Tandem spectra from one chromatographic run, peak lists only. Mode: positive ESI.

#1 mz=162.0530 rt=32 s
Peak m/z;Height
116.003;7
116.049;9
117.978;9
140.092;10
144.044;17
145.017;7
148.036;11
158.973;10
162.054;100

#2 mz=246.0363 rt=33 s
Peak m/z;Height
85.077;10
86.097;8
130.087;7
135.001;6
140.035;6
146.070;10
165.071;7
185.023;10
185.101;8
189.000;10
193.033;6
218.073;9
223.976;10
230.102;5
232.978;7
244.195;7
246.038;100

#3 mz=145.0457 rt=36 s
Peak m/z;Height
84.961;100
99.045;38
114.024;62
116.968;34
122.015;30
125.985;39
135.047;49

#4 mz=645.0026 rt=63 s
Peak m/z;Height
243.041;64
270.107;49
272.897;49
351.053;36
367.165;40
380.052;60
410.904;49
432.887;58
456.013;42
497.110;64
514.595;53
521.225;40
533.859;53
558.858;78
583.197;100
595.016;42
599.883;38
600.091;53
602.887;51
603.821;53
608.531;40
624.262;53

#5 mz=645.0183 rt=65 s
Peak m/z;Height
107.967;73
224.931;41
276.992;44
337.935;73
394.105;39
396.936;76
419.834;46
422.875;100
426.797;49
447.197;46
474.979;66
493.816;71
493.869;63
523.494;51
590.061;44
597.006;73

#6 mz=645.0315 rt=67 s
Peak m/z;Height
296.993;51
302.023;66
419.872;40
432.055;70
432.883;77
445.882;36
476.946;43
501.802;68
522.993;40
526.360;66
526.908;40
543.372;68
567.805;38
590.053;36
599.033;72
616.749;49
645.029;100

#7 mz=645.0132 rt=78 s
Peak m/z;Height
161.042;45
320.010;30
382.778;48
384.044;30
399.114;46
460.920;61
476.960;39
488.502;54
503.017;41
507.195;57
509.157;45
542.108;30
549.176;32
554.878;88
559.142;45
580.119;36
588.520;46
622.046;38
641.961;34
645.008;100

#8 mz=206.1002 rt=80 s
Peak m/z;Height
118.062;9
132.080;5
140.987;5
144.084;8
146.060;43
147.061;10
159.087;7
165.089;4
170.059;5
188.070;100
189.073;9
190.081;4

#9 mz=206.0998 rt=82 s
Peak m/z;Height
118.067;8
130.064;5
132.083;5
144.082;8
146.059;20
159.091;7
170.058;5
188.071;100
189.074;12
206.099;6

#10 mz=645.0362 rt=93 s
Peak m/z;Height
304.059;39
308.030;57
353.902;43
415.474;66
456.835;39
502.201;43
504.964;84
508.670;45
538.429;100
566.714;70
588.800;68

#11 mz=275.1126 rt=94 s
Peak m/z;Height
131.047;57
157.059;46
171.101;56
212.948;52
250.942;100
264.009;34
271.036;36

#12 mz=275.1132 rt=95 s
Peak m/z;Height
116.067;5
152.006;6
213.927;6
217.080;8
246.863;8
250.942;5
259.111;5
275.110;100

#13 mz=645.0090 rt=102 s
Peak m/z;Height
106.951;50
171.033;57
247.850;44
308.009;48
344.962;30
371.967;41
418.827;52
419.772;39
426.920;33
439.181;33
442.882;41
470.791;43
533.962;31
538.782;41
542.533;50
567.091;41
578.771;80
582.873;50
603.917;54
634.929;44
638.710;33
645.015;100

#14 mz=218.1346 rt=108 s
Peak m/z;Height
125.985;35
129.106;53
141.093;39
153.094;40
154.120;37
172.135;44
176.979;61
188.977;72
194.938;74
198.952;67
200.122;72
218.137;100

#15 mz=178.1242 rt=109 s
Peak m/z;Height
90.065;8
119.042;11
130.995;9
139.026;10
150.020;9
155.045;9
164.045;7
168.024;5
172.031;9
178.123;100

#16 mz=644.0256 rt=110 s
Peak m/z;Height
134.104;63
205.138;65
207.066;37
286.871;100
288.929;59
339.217;43
401.737;39
405.180;98
423.791;49
427.099;43
445.061;69
517.989;33
525.819;49
529.128;35
529.159;53
546.475;33
564.076;37
582.771;41
598.786;41
640.993;61

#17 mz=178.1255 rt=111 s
Peak m/z;Height
91.051;21
114.972;15
119.050;100
121.055;14
129.021;25
130.996;14
135.940;18
148.972;21
152.060;19
156.094;26
161.126;25
167.023;25
168.029;20

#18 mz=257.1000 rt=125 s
Peak m/z;Height
89.061;5
125.988;6
139.082;6
177.002;4
197.034;6
208.169;6
211.135;4
214.923;8
233.008;7
235.012;4
239.145;6
250.894;5
257.101;100

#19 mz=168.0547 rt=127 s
Peak m/z;Height
84.958;8
108.043;5
113.034;8
117.022;7
120.982;5
123.088;9
139.049;30
140.947;7
142.964;6
146.041;14
151.098;10
155.048;6
162.007;6
168.055;100

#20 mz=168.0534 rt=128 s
Peak m/z;Height
84.960;17
102.972;4
109.103;5
125.027;6
125.982;10
133.032;13
139.035;4
139.053;7
143.971;4
148.056;36
151.023;5
151.095;5
163.028;10
168.053;100

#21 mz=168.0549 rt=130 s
Peak m/z;Height
84.960;6
101.028;7
105.046;6
126.043;29
135.050;12
139.051;13
142.962;7
143.998;8
144.962;5
148.058;19
152.067;4
155.046;24
156.972;7
162.007;5
168.055;100

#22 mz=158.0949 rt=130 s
Peak m/z;Height
106.992;16
116.982;9
125.000;6
143.074;25
158.095;100

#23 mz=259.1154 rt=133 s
Peak m/z;Height
81.071;6
86.089;11
103.035;7
152.105;6
161.124;8
184.990;7
194.154;6
202.999;8
207.056;5
216.055;6
232.086;7
233.033;6
242.132;6
249.130;7
249.869;7
253.065;6
259.116;100

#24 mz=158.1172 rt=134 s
Peak m/z;Height
78.999;8
95.972;8
97.064;17
97.100;8
106.993;7
116.975;18
125.002;9
128.946;7
146.960;12
158.115;100

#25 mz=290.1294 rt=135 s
Peak m/z;Height
144.039;43
164.044;28
169.098;100
179.084;32
193.194;32
207.058;35
212.071;43
220.923;39
228.215;31
233.066;28
249.049;38
261.065;40
275.153;32
281.090;36
290.127;68

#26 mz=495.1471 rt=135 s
Peak m/z;Height
171.060;9
192.882;8
204.090;8
213.111;8
214.099;11
259.030;10
274.140;11
277.954;8
288.968;9
325.107;8
347.177;7
354.084;10
375.196;13
391.017;7
403.072;9
416.192;7
425.488;9
448.079;11
464.837;9
477.230;7
493.276;15
495.152;100

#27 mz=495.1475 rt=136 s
Peak m/z;Height
156.083;6
231.051;4
233.070;3
261.129;4
266.067;3
275.109;3
285.892;5
288.889;4
303.119;3
305.136;3
324.109;3
353.091;4
359.068;3
375.201;13
383.032;4
399.663;4
417.144;4
436.053;3
477.163;4
484.215;3
493.241;5
495.148;100

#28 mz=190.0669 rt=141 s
Peak m/z;Height
79.019;5
113.035;6
121.064;6
139.984;11
141.038;8
142.984;5
146.060;7
148.056;4
155.046;6
158.973;4
161.065;18
166.058;5
168.051;5
190.066;100

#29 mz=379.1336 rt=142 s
Peak m/z;Height
120.086;4
233.070;7
319.131;9
320.137;4
377.141;100
379.133;29

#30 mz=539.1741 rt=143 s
Peak m/z;Height
193.084;4
200.002;3
212.031;3
217.099;3
239.087;4
274.118;5
292.909;5
303.035;5
305.089;5
331.175;3
371.128;4
413.013;5
419.223;16
439.916;4
440.235;6
447.071;6
447.167;3
480.048;5
485.176;3
511.174;3
526.239;4
539.172;100

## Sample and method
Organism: Homo sapiens
Acquired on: maXis
Study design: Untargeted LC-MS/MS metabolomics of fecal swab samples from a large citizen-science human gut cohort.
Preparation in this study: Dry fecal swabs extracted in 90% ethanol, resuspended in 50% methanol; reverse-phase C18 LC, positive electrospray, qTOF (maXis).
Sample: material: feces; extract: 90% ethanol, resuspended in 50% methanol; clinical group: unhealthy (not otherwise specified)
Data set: AmericanGut3K dataset
